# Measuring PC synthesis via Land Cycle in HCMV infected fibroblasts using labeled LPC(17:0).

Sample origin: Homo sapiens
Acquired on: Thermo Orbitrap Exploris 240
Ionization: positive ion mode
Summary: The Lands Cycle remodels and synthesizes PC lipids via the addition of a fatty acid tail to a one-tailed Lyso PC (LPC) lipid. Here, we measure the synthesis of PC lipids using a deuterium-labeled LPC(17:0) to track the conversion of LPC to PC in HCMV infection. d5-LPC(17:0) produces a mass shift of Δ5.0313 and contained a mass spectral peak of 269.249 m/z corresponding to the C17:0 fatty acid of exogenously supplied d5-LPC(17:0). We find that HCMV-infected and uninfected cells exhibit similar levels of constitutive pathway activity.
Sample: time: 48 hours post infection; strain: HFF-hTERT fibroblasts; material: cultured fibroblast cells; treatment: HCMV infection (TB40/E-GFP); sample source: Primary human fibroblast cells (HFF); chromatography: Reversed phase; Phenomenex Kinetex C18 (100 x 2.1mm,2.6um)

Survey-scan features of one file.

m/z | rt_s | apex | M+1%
209.154 | 115 | 8.1e4 | -
309.203 | 115 | 8.1e4 | -
299.162 | 115 | 7.4e4 | -
818.358 | 116 | 3.0e5 | 58
277.144 | 116 | 1.5e5 | -
277.180 | 116 | 1.5e5 | -
245.078 | 116 | 1.4e5 | -
221.117 | 116 | 1.3e5 | -
209.117 | 116 | 1.3e5 | -
365.157 | 116 | 9.4e4 | -
311.185 | 116 | 8.7e4 | -
484.269 | 116 | 8.5e4 | -
706.306 | 116 | 8.3e4 | -
502.385 | 116 | 7.7e4 | -
351.238 | 117 | 1.8e5 | -
483.353 | 117 | 1.4e5 | -
489.225 | 117 | 1.3e5 | 31
342.191 | 117 | 1.1e5 | -
333.167 | 117 | 1.0e5 | -
221.154 | 117 | 7.6e4 | -
317.174 | 117 | 7.4e4 | -
360.202 | 117 | 7.2e4 | -
303.195 | 117 | 7.0e4 | -
239.164 | 117 | 6.1e4 | -
281.102 | 118 | 1.6e5 | -
255.159 | 118 | 1.1e5 | -
329.005 | 118 | 9.5e4 | -
762.620 | 118 | 9.5e4 | -
764.617 | 118 | 8.8e4 | -
760.623 | 118 | 8.7e4 | -
218.154 | 118 | 8.5e4 | -
307.188 | 118 | 7.8e4 | -
267.195 | 119 | 1.1e5 | -
419.240 | 119 | 3.5e5 | 30
440.281 | 120 | 2.2e5 | 31
285.133 | 120 | 1.1e5 | -
267.123 | 121 | 3.0e5 | 14
470.332 | 121 | 2.4e5 | 26
249.185 | 121 | 1.3e5 | -
445.237 | 121 | 1.2e5 | -
305.211 | 121 | 1.2e5 | -
630.442 | 122 | 1.5e5 | -
221.117 | 122 | 7.9e4 | -
414.285 | 122 | 6.8e4 | -
439.285 | 122 | 6.3e4 | -
323.222 | 122 | 6.1e4 | -
323.185 | 123 | 1.1e5 | -
247.169 | 123 | 8.8e4 | -
484.348 | 123 | 6.1e4 | -
327.195 | 123 | 6.0e4 | -
251.164 | 123 | 6.0e4 | -
541.395 | 123 | 2.1e5 | 40
572.400 | 123 | 1.9e5 | -
341.196 | 123 | 1.2e5 | -
327.008 | 123 | 1.0e5 | -
277.180 | 123 | 9.4e4 | -
498.364 | 123 | 8.1e4 | -
263.125 | 123 | 6.5e4 | -
788.286 | 124 | 6.0e4 | -
528.374 | 125 | 2.4e5 | 35
291.195 | 125 | 7.0e4 | -
345.206 | 125 | 6.2e4 | -
267.195 | 127 | 8.7e4 | -
304.300 | 127 | 6.9e4 | -
426.306 | 128 | 1.2e5 | -
321.167 | 128 | 9.0e4 | -
277.180 | 128 | 8.5e4 | -
254.248 | 128 | 6.0e4 | -
556.405 | 128 | 8.5e4 | -
267.123 | 129 | 2.1e5 | -
599.436 | 130 | 1.2e5 | 32
688.484 | 131 | 6.7e4 | -
209.190 | 132 | 2.2e5 | 18
251.162 | 132 | 6.5e4 | -
249.185 | 132 | 1.0e5 | -
273.091 | 133 | 1.3e5 | 25
409.237 | 135 | 1.3e5 | 34
587.419 | 135 | 6.3e4 | -
363.232 | 136 | 7.6e4 | -
293.209 | 136 | 6.6e4 | -
267.123 | 137 | 2.0e5 | -
431.219 | 137 | 1.4e5 | -
209.117 | 137 | 8.4e4 | -
271.169 | 138 | 6.2e4 | -
594.160 | 139 | 2.2e5 | -
294.185 | 139 | 1.1e5 | 27
253.216 | 139 | 6.7e4 | -
322.180 | 140 | 1.5e5 | 35
285.094 | 140 | 7.4e4 | -
586.416 | 142 | 1.9e5 | -
556.275 | 142 | 1.3e5 | 35
577.134 | 142 | 1.1e5 | -
599.116 | 142 | 7.9e4 | 51
251.201 | 143 | 9.1e4 | -
241.177 | 143 | 8.9e4 | -
234.162 | 145 | 2.3e5 | 19
644.458 | 145 | 8.8e4 | 39
265.180 | 146 | 2.2e5 | -
277.180 | 150 | 2.0e5 | -
285.185 | 150 | 6.5e4 | -
484.254 | 151 | 6.7e5 | 27
595.164 | 151 | 7.3e4 | -
221.117 | 151 | 1.6e5 | -
395.206 | 151 | 8.7e4 | -
327.078 | 151 | 7.6e4 | -
307.227 | 153 | 6.8e4 | 30
732.546 | 154 | 3.6e5 | 42
277.180 | 154 | 2.4e5 | -
299.162 | 155 | 1.4e5 | 22
277.180 | 158 | 2.2e5 | 22
238.144 | 158 | 6.0e4 | -
287.200 | 160 | 1.0e5 | -
516.243 | 160 | 5.0e5 | 38
289.216 | 160 | 1.1e5 | -
390.170 | 166 | 7.0e4 | -
235.169 | 168 | 2.2e5 | -
790.588 | 169 | 1.2e5 | 43
237.185 | 173 | 1.0e5 | -
201.204 | 174 | 9.8e4 | -
357.147 | 174 | 6.3e4 | -
315.195 | 175 | 7.6e4 | -
200.201 | 176 | 4.3e5 | -
345.185 | 185 | 1.5e5 | -
708.489 | 185 | 7.0e4 | 54
301.141 | 188 | 1.2e5 | -
664.463 | 190 | 9.4e4 | 32
209.117 | 193 | 8.5e4 | -
293.208 | 193 | 8.0e4 | -
399.251 | 194 | 3.0e5 | 18
500.277 | 194 | 8.5e4 | -
576.411 | 194 | 7.8e4 | 41
620.437 | 197 | 8.2e4 | -
542.324 | 199 | 9.2e4 | -
468.308 | 202 | 7.5e4 | -
374.363 | 204 | 6.1e4 | -
273.091 | 211 | 1.1e5 | -
371.163 | 214 | 6.1e4 | -
255.211 | 227 | 7.0e4 | -
330.214 | 234 | 1.0e5 | -
291.232 | 238 | 7.3e4 | 29
403.233 | 239 | 7.2e4 | -
494.324 | 239 | 2.9e5 | -
329.211 | 241 | 4.5e5 | -
425.215 | 241 | 8.7e4 | 26
330.337 | 242 | 2.3e5 | 27
273.221 | 243 | 9.6e4 | 27
495.327 | 243 | 8.0e4 | -
570.319 | 244 | 7.6e4 | -
482.324 | 246 | 8.8e4 | 36
286.310 | 247 | 9.5e4 | 22
362.277 | 251 | 6.7e4 | -
225.221 | 251 | 6.1e4 | -
569.343 | 252 | 9.6e4 | -
524.275 | 253 | 6.7e5 | -
548.275 | 253 | 3.0e5 | -
547.260 | 253 | 1.0e5 | -
566.321 | 253 | 7.8e4 | -
503.296 | 253 | 3.1e5 | -
522.319 | 253 | 1.5e5 | -
570.256 | 253 | 1.4e5 | -
526.293 | 254 | 5.2e5 | 32
568.340 | 254 | 2.8e5 | -
546.257 | 255 | 3.4e5 | -
361.274 | 255 | 2.5e5 | -
549.278 | 255 | 9.2e4 | -
372.159 | 256 | 9.5e4 | -
391.361 | 256 | 6.8e4 | -
537.345 | 256 | 6.3e4 | 33
525.278 | 257 | 1.7e5 | 25
520.340 | 257 | 1.5e5 | 40
688.520 | 257 | 9.0e4 | 42
504.299 | 257 | 6.4e4 | -
385.274 | 258 | 1.9e5 | -
732.546 | 258 | 6.3e4 | 59
390.358 | 258 | 2.8e5 | -
644.494 | 258 | 1.4e5 | 37
968.484 | 259 | 7.8e4 | 79
600.468 | 260 | 1.7e5 | 36
548.335 | 261 | 1.0e5 | -
273.091 | 262 | 3.0e5 | 24
553.273 | 262 | 7.5e4 | -
295.224 | 262 | 6.9e4 | -
315.174 | 262 | 3.6e5 | 28
596.334 | 262 | 1.6e5 | 45
574.251 | 262 | 1.4e5 | 41
311.179 | 262 | 9.6e4 | -
508.340 | 262 | 9.1e4 | 34
557.445 | 262 | 6.1e4 | -
530.288 | 263 | 3.9e5 | 31
554.287 | 263 | 2.3e5 | 34
552.270 | 264 | 2.4e5 | -
550.290 | 264 | 1.7e5 | -
571.359 | 264 | 8.1e4 | -
572.334 | 265 | 7.2e5 | 34
228.232 | 265 | 3.2e5 | 15
556.442 | 265 | 1.9e5 | -
387.289 | 265 | 1.2e5 | -
598.251 | 265 | 6.4e4 | -
528.308 | 267 | 2.8e5 | 30
512.416 | 267 | 1.6e5 | -
